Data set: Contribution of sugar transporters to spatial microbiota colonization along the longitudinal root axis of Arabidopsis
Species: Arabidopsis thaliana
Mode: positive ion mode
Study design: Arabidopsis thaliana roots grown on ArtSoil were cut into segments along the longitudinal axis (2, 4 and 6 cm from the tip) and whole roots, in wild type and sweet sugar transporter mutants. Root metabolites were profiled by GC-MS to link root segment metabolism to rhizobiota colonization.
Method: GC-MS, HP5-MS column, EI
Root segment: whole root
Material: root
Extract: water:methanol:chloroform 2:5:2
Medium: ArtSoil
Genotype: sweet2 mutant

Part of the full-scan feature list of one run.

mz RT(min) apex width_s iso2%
65.0 6.93 1.7e3 2 -
82.1 6.93 1.4e4 1 -
96.1 6.93 1.2e4 2 -
124.1 6.93 1.0e4 1 -
67.0 6.93 8.1e3 2 -
94.0 6.93 6.7e3 2 -
80.1 6.93 6.6e3 2 -
111.0 6.93 4.8e3 2 -
108.1 6.93 4.1e3 2 -
140.1 6.93 3.5e3 2 -
126.0 6.94 1.5e4 2 -
81.1 6.94 9.8e3 1 -
122.1 6.94 7.4e3 1 -
138.1 6.94 7.4e3 2 -
95.1 6.94 7.2e3 1 -
141.1 6.94 6.9e3 2 -
123.1 6.94 6.5e3 2 -
112.0 6.94 4.8e3 1 -
93.1 6.94 4.2e3 2 -
105.0 6.94 3.7e3 2 -
101.0 6.94 3.0e3 2 -
121.1 6.94 2.7e3 2 -
168.1 6.94 2.0e3 1 -
100.0 6.95 2.5e3 5 -
115.0 6.96 2.7e3 5 -
251.0 6.97 1.1e4 2 -
113.1 6.97 7.5e3 2 -
182.0 6.97 2.1e3 3 -
171.0 6.97 8.8e3 2 -
109.0 6.98 4.8e3 2 -
185.0 6.98 2.7e3 3 -
196.0 6.98 1.9e3 1 -
210.0 6.98 8.2e3 2 -
68.1 6.98 7.8e3 2 -
212.1 6.98 6.6e3 2 -
143.0 6.98 5.2e3 2 -
220.1 6.98 4.2e3 2 -
114.0 6.98 3.7e3 2 -
156.0 6.98 3.4e3 2 -
99.0 6.98 3.0e3 3 -
